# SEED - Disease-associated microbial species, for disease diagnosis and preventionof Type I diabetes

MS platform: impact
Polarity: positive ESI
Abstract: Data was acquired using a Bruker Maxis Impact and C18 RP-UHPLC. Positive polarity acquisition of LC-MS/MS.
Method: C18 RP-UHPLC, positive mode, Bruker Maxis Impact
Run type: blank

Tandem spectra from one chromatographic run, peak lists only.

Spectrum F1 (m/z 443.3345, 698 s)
# ++++ 50-100%
443.3341
# ++ 5-20%
389.1719; 315.0951; 259.0362; 441.3163; 440.5130; 333.1081
# + 0-5%
129.9862; 179.0696; 343.1609; 90.9752; 177.0286

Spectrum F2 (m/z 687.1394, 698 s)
# ++++ 50-100%
687.1392; 686.8047; 687.4739
# + 0-5%
686.4653; 687.0129; 686.1313

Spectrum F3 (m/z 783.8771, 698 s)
# ++++ 50-100%
783.8770
# + 0-5%
687.1389; 467.3083; 687.4755; 764.5310

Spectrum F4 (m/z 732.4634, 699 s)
# ++++ 50-100%
686.8055; 687.1419; 687.4754
# +++ 20-50%
687.8094; 730.4958
# ++ 5-20%
730.1622; 730.8295; 688.1386; 226.9525; 706.4859; 706.1521
# + 0-5%
706.8254

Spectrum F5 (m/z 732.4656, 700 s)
# ++++ 50-100%
686.8051; 687.1403; 687.4749
# +++ 20-50%
687.8127; 730.4971
# ++ 5-20%
730.8321; 730.1611; 706.4858; 706.1519; 688.1437; 226.9515; 706.8164; 688.4741

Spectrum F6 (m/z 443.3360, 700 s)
# ++++ 50-100%
443.3355
# ++ 5-20%
389.1688
# + 0-5%
441.3232; 179.0649; 440.5081; 226.9538; 315.0955; 333.0985; 441.5114; 337.1032

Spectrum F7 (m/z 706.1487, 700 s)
# ++++ 50-100%
687.1404; 686.8062; 687.4754
# +++ 20-50%
687.8090
# ++ 5-20%
706.1512; 688.1429; 226.9507
# + 0-5%
365.1371

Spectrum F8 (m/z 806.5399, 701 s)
# ++++ 50-100%
783.8777; 783.5430; 784.2130
# +++ 20-50%
784.5460
# ++ 5-20%
784.8832; 803.2205; 785.2145; 802.8906; 226.9520; 803.5587

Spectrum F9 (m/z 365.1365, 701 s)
# ++++ 50-100%
365.1363; 90.9769
# +++ 20-50%
158.9642
# ++ 5-20%
226.9512; 243.0988
# + 0-5%
363.2121

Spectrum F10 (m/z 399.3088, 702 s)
# ++++ 50-100%
399.3092
# ++ 5-20%
129.9884
# + 0-5%
397.2973; 397.4621; 90.9763; 396.4612; 158.9634

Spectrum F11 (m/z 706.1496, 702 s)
# ++++ 50-100%
687.1403; 686.8053; 687.4741
# +++ 20-50%
706.1519; 687.8093
# ++ 5-20%
226.9515; 688.1420
# + 0-5%
365.1367

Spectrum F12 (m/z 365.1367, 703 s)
# ++++ 50-100%
365.1366; 90.9768
# +++ 20-50%
158.9637
# ++ 5-20%
226.9523; 243.1005; 105.0335

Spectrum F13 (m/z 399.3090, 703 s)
# ++++ 50-100%
399.3094
# ++ 5-20%
129.9875
# + 0-5%
397.2943; 90.9765; 85.9974

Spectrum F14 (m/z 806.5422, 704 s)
# ++++ 50-100%
783.8785; 783.5440; 784.2124
# +++ 20-50%
784.5461
# ++ 5-20%
784.8813; 803.2232; 802.8907; 226.9512; 803.5574; 785.2168; 803.8936
# + 0-5%
265.9623

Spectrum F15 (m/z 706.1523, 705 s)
# ++++ 50-100%
686.8052; 687.1400; 706.1523; 687.4733
# +++ 20-50%
687.8088
# ++ 5-20%
226.9519; 688.1442; 365.1363

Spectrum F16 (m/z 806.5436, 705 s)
# ++++ 50-100%
783.8781; 783.5433; 784.2121
# +++ 20-50%
784.5469
# ++ 5-20%
784.8818; 803.2234; 802.8873; 803.5606; 226.9520; 785.2143
# + 0-5%
803.8922

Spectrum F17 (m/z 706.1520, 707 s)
# ++++ 50-100%
706.1526
# +++ 20-50%
686.8057; 687.1398; 687.4745
# ++ 5-20%
687.8082; 226.9518
# + 0-5%
365.1369; 688.1423; 158.9640

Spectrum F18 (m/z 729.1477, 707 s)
# ++++ 50-100%
706.1537; 706.4890; 706.8214
# +++ 20-50%
686.8038; 707.1557; 687.1418; 705.8146; 687.4753; 705.4801
# ++ 5-20%
707.4926; 725.5907; 687.8113; 726.5971

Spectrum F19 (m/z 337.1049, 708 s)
# ++++ 50-100%
337.1046
# ++ 5-20%
335.1799

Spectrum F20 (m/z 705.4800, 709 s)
# ++++ 50-100%
687.1394; 686.8049; 705.4811; 687.4731
# +++ 20-50%
226.9512; 687.8077
# ++ 5-20%
365.1369; 158.9635; 688.1480
# + 0-5%
362.9243

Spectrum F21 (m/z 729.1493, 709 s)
# ++++ 50-100%
706.1527; 706.4860; 706.8212
# +++ 20-50%
707.1556
# ++ 5-20%
687.1383; 686.8076; 705.8145; 707.4916; 705.4818; 687.4746; 725.5917; 726.5978
# + 0-5%
707.8217

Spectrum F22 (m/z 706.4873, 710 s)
# ++++ 50-100%
706.4872
# ++ 5-20%
686.8058; 687.1401; 687.4741
# + 0-5%
687.8080; 226.9512; 365.1371; 688.1429; 158.9655

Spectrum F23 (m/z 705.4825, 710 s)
# ++++ 50-100%
687.1394; 705.4801; 686.8066; 226.9519
# +++ 20-50%
687.4742
# ++ 5-20%
365.1382; 687.8093; 158.9648; 688.1417; 362.9258
# + 0-5%
90.9768; 366.1468

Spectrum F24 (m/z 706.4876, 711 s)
# ++++ 50-100%
706.4872
# ++ 5-20%
687.1384; 686.8054
# + 0-5%
687.4742; 226.9522; 687.8093; 365.1355; 158.9634

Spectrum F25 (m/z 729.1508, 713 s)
# ++++ 50-100%
706.4873; 706.1526; 706.8217
# +++ 20-50%
707.1554
# ++ 5-20%
707.4908

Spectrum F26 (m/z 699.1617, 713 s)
# ++++ 50-100%
226.9516
# +++ 20-50%
467.3107; 158.9639; 696.4739
# ++ 5-20%
438.2885; 362.9260; 380.2438; 409.2666; 525.3574; 496.3310; 447.2941; 389.2470; 467.8111; 409.7693; 351.2275; 696.1359; 496.8326; 696.8032; 90.9782; 554.3720; 583.3917; 438.7962

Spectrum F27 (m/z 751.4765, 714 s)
# ++++ 50-100%
706.4854; 706.1533; 706.8204
# +++ 20-50%
707.1576; 749.8404; 749.5090
# ++ 5-20%
707.4937; 707.8287; 749.1743; 226.9516
# + 0-5%
725.1627; 749.4510; 725.5012

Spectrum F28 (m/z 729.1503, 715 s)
# ++++ 50-100%
706.4880; 706.1529; 706.8224
# +++ 20-50%
707.1564
# ++ 5-20%
707.4902
# + 0-5%
707.8282

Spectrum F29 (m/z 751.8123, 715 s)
# ++++ 50-100%
706.1528; 706.4867; 706.8229
# +++ 20-50%
707.1561
# ++ 5-20%
749.8441; 749.5118; 707.4876; 750.1772
# + 0-5%
707.8213; 226.9526

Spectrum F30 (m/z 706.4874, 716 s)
# ++++ 50-100%
706.4871
# + 0-5%
226.9516; 686.8052

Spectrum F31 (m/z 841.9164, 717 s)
# ++++ 50-100%
841.9194
# +++ 20-50%
226.9511
# ++ 5-20%
362.9250; 430.9132; 783.8812
# + 0-5%
784.2077; 706.4835; 158.9640; 783.5378; 784.5549; 706.1525; 227.9526; 706.8170; 294.9381; 498.9000; 839.5740; 90.9761; 707.1566

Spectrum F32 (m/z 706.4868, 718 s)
# ++++ 50-100%
706.4866
# + 0-5%
226.9516

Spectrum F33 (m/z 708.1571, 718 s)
# ++++ 50-100%
706.4861; 706.1516

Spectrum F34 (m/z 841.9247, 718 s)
# ++++ 50-100%
841.9200
# +++ 20-50%
226.9512
# ++ 5-20%
362.9255; 430.9126; 784.2098; 294.9386; 706.4846; 783.8757
# + 0-5%
783.5408; 706.8215; 158.9623; 706.1501; 784.5405; 265.9619; 498.9019; 802.8891; 707.1542

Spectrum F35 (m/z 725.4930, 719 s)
# ++++ 50-100%
706.4869; 706.1514; 706.8210
# +++ 20-50%
707.1567
# ++ 5-20%
707.4899; 725.4938

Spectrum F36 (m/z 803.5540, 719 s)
# ++++ 50-100%
783.8763; 803.5587; 783.5427; 784.2112
# +++ 20-50%
784.5430
# ++ 5-20%
226.9513; 784.8823; 706.1528
# + 0-5%
706.4847; 706.8148

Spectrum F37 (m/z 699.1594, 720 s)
# ++++ 50-100%
226.9516
# +++ 20-50%
438.2898; 467.3109; 496.3310; 409.2660; 525.3545; 380.2476; 158.9637; 389.2511; 447.2948
# ++ 5-20%
496.8354; 117.0917; 438.7914; 554.3735; 505.3377; 409.7725; 186.1249; 175.1335; 525.8529; 362.9271; 467.8110; 583.3900

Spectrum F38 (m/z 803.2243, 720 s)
# ++++ 50-100%
803.2242; 783.8769; 783.5422
# +++ 20-50%
784.2130
# ++ 5-20%
784.5430; 226.9518; 784.8823
# + 0-5%
158.9650; 706.4927; 706.1556

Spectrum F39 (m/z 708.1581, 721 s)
# ++++ 50-100%
706.4868; 706.1522

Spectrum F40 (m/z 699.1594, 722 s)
# ++++ 50-100%
226.9512
# +++ 20-50%
467.3118; 438.2893; 380.2469; 496.3318; 409.2707; 389.2528; 158.9633; 525.3524; 496.8373; 467.8124
# ++ 5-20%
505.3364; 447.2913; 554.3704; 438.7930; 525.8555; 362.9286; 351.2276; 117.0902; 186.1238; 313.2010; 583.3980

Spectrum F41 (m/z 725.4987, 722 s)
# ++++ 50-100%
706.4879; 706.1526; 706.8223
# +++ 20-50%
707.1577
# ++ 5-20%
725.4988; 707.4903

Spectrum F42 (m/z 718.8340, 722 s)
# ++++ 50-100%
715.8219; 716.1539; 715.4869; 226.9532
# +++ 20-50%
716.4820
# ++ 5-20%
716.8185; 158.9636; 243.9418; 679.4648; 621.4216; 496.3353; 157.1029; 447.2917; 467.3116; 438.2869; 505.3310; 563.3824; 389.2511; 117.0907; 622.4237; 717.1530; 496.8251

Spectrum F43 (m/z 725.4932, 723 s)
# ++++ 50-100%
706.4869; 706.1525; 706.8217
# +++ 20-50%
707.1558
# ++ 5-20%
725.4979; 707.4906

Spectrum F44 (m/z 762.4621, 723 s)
# ++++ 50-100%
706.1516; 706.4871; 706.8221; 226.9508
# +++ 20-50%
707.1591; 216.9225
# ++ 5-20%
352.8970; 158.9648; 707.4868; 420.8864; 362.9266; 218.9232; 265.9613
# + 0-5%
354.8939; 445.2309; 708.1606; 759.4955; 294.9384

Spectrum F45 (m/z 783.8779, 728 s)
# ++++ 50-100%
783.8773
# ++ 5-20%
226.9525
# + 0-5%
706.4901; 243.9419; 706.1519; 158.9640; 706.8164; 534.8515; 726.1696; 420.8590; 379.9162; 447.9063; 398.8766; 707.1652; 466.8606; 781.5453; 556.8397; 416.8984; 467.8113; 362.9239

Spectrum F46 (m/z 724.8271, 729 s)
# ++++ 50-100%
706.4873; 706.1537; 706.8223
# ++ 5-20%
724.8315; 707.1568; 707.4885

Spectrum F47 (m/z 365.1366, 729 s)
# ++++ 50-100%
90.9771; 158.9643
# +++ 20-50%
365.1372; 226.9496
